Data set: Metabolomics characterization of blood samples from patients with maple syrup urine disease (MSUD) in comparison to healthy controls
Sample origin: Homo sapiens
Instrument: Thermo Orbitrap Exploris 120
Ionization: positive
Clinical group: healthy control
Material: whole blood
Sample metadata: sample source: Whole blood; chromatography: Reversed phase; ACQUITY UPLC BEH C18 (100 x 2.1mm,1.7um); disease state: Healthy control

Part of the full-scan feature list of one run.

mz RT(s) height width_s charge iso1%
429.202 99 7.6e5 3 - -
315.080 99 7.4e5 5 - -
197.128 99 7.3e5 2 - -
690.714 99 6.9e5 2 - -
114.092 99 6.7e5 2 - -
890.885 99 6.6e5 3 - -
436.211 99 5.7e5 2 - -
756.500 99 4.7e5 2 - -
470.129 99 4.5e5 3 - -
658.612 99 1.0e6 3 - -
841.280 99 9.5e5 5 - -
797.267 99 9.4e5 4 - -
840.219 99 9.2e5 2 - -
794.321 99 8.2e5 5 - -
171.138 99 7.0e5 2 - -
756.546 99 5.6e5 2 - -
869.411 99 5.1e5 1 - -
841.616 99 4.8e5 4 - -
203.085 99 4.7e5 5 - -
890.944 100 1.2e6 1 - -
905.006 100 1.2e6 2 - -
840.363 100 1.1e6 2 - -
518.217 100 1.1e6 3 - -
904.775 100 1.0e6 2 - -
905.160 100 1.0e6 2 - -
841.447 100 6.7e5 2 - -
532.232 100 6.6e5 3 - -
478.185 100 6.4e5 2 - -
882.410 100 6.2e5 3 - -
502.222 100 5.4e5 4 - -
840.650 100 5.4e5 3 - -
476.206 100 5.1e5 4 - -
304.212 100 4.4e5 2 - -
905.083 100 1.2e6 2 - -
840.434 100 6.3e5 3 - -
430.171 100 1.2e6 3 - -
904.697 100 1.0e6 3 - -
840.291 100 9.7e5 2 - -
570.341 100 8.2e5 2 - -
102.034 100 8.0e5 7 - -
784.407 100 7.3e5 1 - -
840.506 100 7.0e5 3 - -
784.472 100 6.5e5 2 - -
504.237 100 5.3e5 2 - -
319.129 100 3.4e5 2 - -
840.146 100 6.7e5 2 - -
835.969 100 6.5e5 2 - -
395.134 100 6.3e5 2 - -
416.191 100 5.6e5 3 - -
363.144 100 3.9e5 2 - -
209.128 100 2.7e5 2 - -
310.201 101 1.0e6 3 1 22
186.112 101 5.8e5 2 - -
183.102 101 5.5e5 4 - -
300.217 101 3.5e5 2 - -
82.537 101 3.2e5 3 - -
332.243 101 3.0e5 3 - -
721.335 101 7.8e5 1 - -
169.086 101 5.2e5 6 - -
932.825 101 5.1e5 2 - -
756.451 101 3.7e5 2 - -
474.676 101 5.8e5 3 2 47
337.105 101 5.2e5 3 - -
312.217 101 4.1e5 2 - -
339.141 101 2.8e5 4 - -
353.157 101 2.7e5 5 - -
414.337 101 2.6e5 2 - -
315.143 101 2.1e5 4 - -
267.120 101 2.0e5 3 - -
302.233 101 9.4e5 2 - -
135.081 101 7.9e5 3 - -
797.055 101 5.3e5 2 - -
129.055 101 3.0e5 3 - -
311.147 101 2.6e5 5 - -
197.117 101 2.3e5 9 - -
890.651 102 6.7e5 2 - -
111.519 102 4.5e5 14 - -
618.306 102 4.3e5 3 - -
794.169 102 3.8e5 2 - -
329.159 102 3.8e5 8 - -
251.185 102 3.7e5 3 - -
474.227 102 3.7e5 2 - -
243.123 102 3.7e5 4 - -
225.112 102 3.0e5 6 - -
462.226 102 2.8e5 2 - -
273.167 102 2.8e5 3 - -
933.118 102 2.8e5 4 - -
179.107 102 2.7e5 8 - -
213.112 102 2.5e5 5 - -
137.133 102 2.3e5 3 - -
294.206 102 1.4e6 2 1 20
260.149 102 4.1e5 3 - -
213.160 102 3.8e5 2 - -
794.217 102 3.2e5 2 - -
255.123 102 3.2e5 5 - -
316.175 102 2.9e5 7 - -
618.156 102 2.6e5 3 - -
182.081 102 2.2e5 2 - -
313.164 102 2.2e5 8 - -
301.118 102 6.3e5 3 - -
333.144 102 4.5e5 4 - -
281.138 102 2.8e5 4 - -
477.139 102 2.4e5 2 - -
337.126 102 1.6e5 2 - -
757.452 103 4.2e5 4 - -
441.246 103 3.7e5 3 - -
116.071 103 1.9e5 21 - -
99.014 103 1.7e5 3 - -
355.175 103 1.7e5 6 - -
199.169 103 3.9e5 4 - -
350.233 103 2.8e5 3 - -
615.180 103 2.6e5 2 - -
461.126 103 2.4e5 4 - -
123.081 103 2.1e5 13 - -
315.180 103 1.7e5 6 - -
476.241 103 1.7e5 3 - -
251.103 103 1.2e6 3 1 13
240.087 103 3.9e5 3 - -
261.127 103 3.7e5 2 - -
110.522 103 3.3e5 3 - -
323.146 103 2.5e5 7 - -
358.259 103 2.5e5 3 - -
174.012 103 2.2e5 7 - -
488.242 103 1.9e5 2 - -
395.168 103 1.7e5 5 - -
207.102 103 1.4e5 3 - -
237.113 103 1.3e5 2 - -
346.009 103 7.9e5 15 - -
274.165 103 7.0e5 3 - -
345.227 103 3.2e5 4 - -
242.102 103 2.2e5 3 - -
193.122 103 1.9e5 10 - -
304.212 103 1.6e5 8 - -
550.278 103 1.5e5 4 - -
283.117 103 1.3e5 1 - -
376.196 103 1.2e5 3 - -
328.248 104 4.4e5 3 - -
269.139 104 3.5e5 7 - -
211.133 104 3.5e5 11 - -
257.138 104 3.0e5 4 - -
279.120 104 2.7e5 3 - -
209.117 104 2.5e5 8 - -
272.149 104 2.2e5 3 - -
246.170 104 1.7e5 2 - -
390.212 104 1.7e5 5 - -
207.159 104 1.6e5 5 - -
293.136 104 1.6e5 4 - -
276.144 104 1.4e5 2 - -
343.211 104 3.3e5 13 - -
932.942 104 3.2e5 4 - -
265.144 104 2.4e5 6 - -
109.101 104 2.3e5 4 - -
325.164 104 2.3e5 8 - -
112.520 104 2.0e5 3 - -
171.102 104 1.8e5 6 - -
153.091 104 1.7e5 8 - -
146.060 104 1.6e5 3 - -
115.076 104 1.6e5 4 - -
384.274 104 1.5e5 2 - -
592.324 104 1.3e5 2 - -
295.094 104 1.3e5 2 - -
453.210 104 1.2e5 4 - -
274.201 104 1.2e5 2 - -
113.060 104 1.1e5 2 - -
374.181 104 1.1e5 2 - -
254.139 104 1.2e6 2 1 14
227.175 104 3.6e5 3 - -
288.181 104 3.1e5 5 - -
340.248 104 2.3e5 3 - -
167.107 104 2.2e5 7 - -
367.173 104 2.2e5 7 - -
223.133 104 2.1e5 11 - -
337.162 104 2.1e5 6 - -
331.209 104 1.7e5 3 - -
332.058 104 1.5e5 3 - -
169.122 104 1.4e5 5 - -
191.107 104 1.4e5 2 - -
259.154 104 1.3e5 2 - -
363.216 104 1.3e5 3 - -
177.127 104 1.2e5 3 - -
230.175 104 1.2e5 2 - -
309.227 104 2.9e5 3 - -
275.068 104 2.9e5 3 - -
271.154 104 2.5e5 6 - -
241.143 104 2.5e5 9 - -
176.071 104 2.1e5 3 - -
658.656 104 1.9e5 3 - -
351.178 104 1.6e5 8 - -
267.123 104 1.5e5 5 - -
291.195 104 1.4e5 3 - -
276.181 104 1.2e5 4 - -
318.155 104 1.2e5 3 - -
397.221 104 1.2e5 6 - -
215.128 104 1.2e5 3 - -
185.117 104 1.2e5 4 - -
262.165 104 1.0e5 2 - -
367.209 105 6.3e5 5 - -
302.196 105 4.6e5 5 - -
281.139 105 2.6e5 6 - -
330.264 105 2.5e5 3 - -
327.180 105 2.1e5 7 - -
127.112 105 2.0e5 6 - -
286.165 105 1.9e5 5 - -
304.175 105 1.9e5 5 - -
332.170 105 1.7e5 5 - -
308.207 105 1.5e5 3 - -
358.186 105 1.4e5 5 - -
344.170 105 1.4e5 2 - -
159.117 105 1.4e5 4 - -
207.124 105 1.4e5 3 - -
196.097 105 1.3e5 1 - -
279.159 105 1.2e5 4 - -
219.102 105 1.2e5 2 - -
274.274 105 8.8e5 3 1 16
235.092 105 8.5e5 11 - -
552.330 105 5.7e5 4 1 36
327.217 105 4.0e5 3 - -
283.154 105 3.4e5 7 - -
332.207 105 2.7e5 7 - -
255.113 105 2.6e5 6 - -
374.217 105 2.3e5 9 - -
360.202 105 2.2e5 8 - -
269.175 105 2.1e5 12 - -
439.230 105 2.0e5 7 - -
386.290 105 2.0e5 3 - -
334.058 105 1.8e5 2 - -
857.369 105 1.6e5 2 - -
235.133 105 1.6e5 6 - -
372.202 105 1.5e5 6 - -
404.228 105 1.5e5 5 - -
185.115 105 1.4e5 4 - -
361.222 105 1.4e5 3 - -
343.175 105 1.2e5 4 - -
371.206 105 9.9e4 2 - -
440.337 105 1.2e6 3 1 25
342.264 105 7.9e5 3 1 21
205.122 105 7.1e5 4 - -
239.128 105 2.8e5 7 - -
330.191 105 2.4e5 8 - -
309.169 105 1.8e5 7 - -
301.285 105 1.6e5 2 - -
393.225 105 1.6e5 6 - -
216.196 105 1.4e5 3 - -
291.031 105 1.3e5 3 - -
451.194 105 1.3e5 5 - -
407.168 105 1.1e5 2 - -
434.275 105 1.1e5 4 - -
721.194 106 3.2e5 2 - -
438.321 106 3.2e5 4 - -
318.191 106 3.1e5 7 - -
882.467 106 1.9e5 4 - -
290.196 106 1.9e5 5 - -
423.199 106 1.7e5 7 - -
395.205 106 1.6e5 7 - -
890.885 106 1.5e5 2 - -
421.183 106 1.3e5 4 - -
244.154 106 1.3e5 2 - -
342.191 106 1.3e5 6 - -
177.087 106 1.2e5 4 - -
329.196 106 1.1e5 4 - -
379.172 106 2.0e5 7 - -
307.152 106 1.8e5 6 - -
857.270 106 1.4e5 2 - -
270.170 106 1.4e5 3 - -
402.212 106 1.3e5 5 - -
108.518 106 1.2e5 4 - -
797.055 106 4.0e5 2 - -
356.280 106 3.8e5 3 - -
841.336 106 3.4e5 4 - -
300.181 106 2.4e5 8 - -
386.217 106 1.7e5 6 - -
353.195 106 1.5e5 6 - -
418.244 106 1.4e5 13 - -
207.138 106 1.4e5 6 - -
449.214 106 1.4e5 3 - -
388.197 106 1.3e5 4 - -
439.194 106 1.3e5 3 - -
226.180 106 8.1e5 4 - -
344.279 106 7.5e5 3 1 19
244.191 106 7.2e5 4 - -
267.159 106 3.2e5 10 - -
285.170 106 2.7e5 7 - -
237.149 106 2.4e5 10 - -
297.170 106 2.3e5 9 - -
688.413 106 2.3e5 2 - -
112.519 106 2.2e5 5 - -
181.122 106 2.1e5 13 - -
688.595 106 2.1e5 2 - -
797.267 106 2.0e5 3 - -
266.173 106 1.8e5 3 - -
756.450 106 1.7e5 2 - -
314.196 106 1.7e5 8 - -
442.353 106 1.5e5 2 - -
229.144 106 1.3e5 6 - -
451.230 106 1.3e5 4 - -
444.259 106 1.3e5 6 - -
288.290 106 1.2e5 2 - -
377.157 106 1.0e5 2 - -
391.172 106 1.0e5 2 - -
466.316 106 1.0e5 2 - -
230.248 107 3.4e5 3 - -
253.144 107 2.9e5 9 - -
418.280 107 2.6e5 7 - -
347.160 107 2.6e5 3 - -
614.182 107 2.3e5 2 - -
890.590 107 2.2e5 7 - -
320.207 107 2.1e5 6 - -
437.215 107 2.0e5 7 - -
400.233 107 2.0e5 9 - -
365.194 107 1.9e5 9 - -
341.196 107 1.9e5 7 - -
251.128 107 1.9e5 6 - -
348.238 107 1.9e5 5 - -
348.274 107 1.9e5 4 - -
390.249 107 1.6e5 15 - -
295.153 107 1.6e5 5 - -
183.138 107 1.5e5 7 - -
356.207 107 1.3e5 6 - -
326.196 107 1.3e5 1 - -
298.274 107 1.3e5 2 - -
221.154 107 1.2e5 3 - -
151.112 107 1.2e5 3 - -
199.133 107 1.1e5 3 - -
141.983 107 1.1e5 2 - -
467.226 107 1.1e5 4 - -
368.279 107 7.7e5 3 1 22
387.274 107 6.2e5 6 - -
110.522 107 5.7e5 2 - -
512.335 107 4.0e5 4 - -
346.222 107 3.5e5 6 - -
316.212 107 2.7e5 8 - -
376.233 107 2.2e5 11 - -
890.826 107 1.9e5 4 - -
339.180 107 1.8e5 9 - -
325.201 107 1.8e5 12 - -
318.227 107 1.7e5 5 - -
225.149 107 1.6e5 11 - -
68.464 107 1.6e5 2 - -
430.243 107 1.6e5 7 - -
369.227 107 1.6e5 7 - -
393.188 107 1.5e5 6 - -
420.259 107 1.5e5 4 - -
363.177 107 1.5e5 5 - -
479.226 107 1.5e5 3 - -
406.288 107 1.4e5 2 - -
91.505 107 1.4e5 4 - -
272.186 107 1.4e5 5 - -
358.295 107 1.3e5 2 - -
313.201 107 1.3e5 3 - -
369.263 107 1.2e5 4 - -
446.239 107 1.1e5 3 - -
370.295 107 6.8e5 3 1 22
423.235 107 4.7e5 5 - -
721.146 107 3.6e5 4 - -
350.254 107 3.6e5 4 - -
358.222 107 2.9e5 7 - -
841.447 107 2.8e5 4 - -
239.164 107 2.0e5 12 - -
407.204 107 1.9e5 7 - -
370.222 107 1.7e5 7 - -
432.259 107 1.5e5 8 - -
346.259 107 1.5e5 12 - -
347.221 107 1.4e5 2 - -
349.162 107 1.4e5 4 - -
392.228 107 1.3e5 2 - -
379.151 107 1.2e5 2 - -
779.793 107 9.8e4 4 - -
99.014 107 2.6e5 4 - -
388.233 107 2.5e5 9 - -
890.768 107 2.4e5 6 - -
841.225 107 2.3e5 4 3 104
402.249 107 2.3e5 9 - -
249.149 107 1.5e5 7 - -
362.254 107 1.3e5 2 - -
344.207 108 3.1e5 10 - -
422.312 108 3.0e5 4 - -
328.212 108 2.2e5 8 - -
245.211 108 1.8e5 4 - -
334.186 108 1.8e5 9 - -
396.311 108 1.7e5 3 - -
323.185 108 1.6e5 10 - -
439.209 108 1.6e5 4 - -
334.222 108 1.5e5 8 - -
405.188 108 1.1e5 2 - -
284.186 108 9.5e4 2 - -
156.991 108 3.3e5 16 - -
330.227 108 2.7e5 9 - -
227.201 108 2.3e5 5 - -
258.170 108 1.7e5 3 - -
416.228 108 1.6e5 6 - -
381.227 108 1.5e5 11 - -
181.086 108 1.2e5 2 - -
797.214 108 2.9e5 4 - -
299.185 108 2.1e5 7 - -
281.175 108 1.8e5 12 - -
215.164 108 1.1e5 2 - -
422.326 108 7.4e5 3 - -
214.180 108 4.0e5 3 - -
300.290 108 3.7e5 3 - -
227.164 108 3.3e5 5 - -
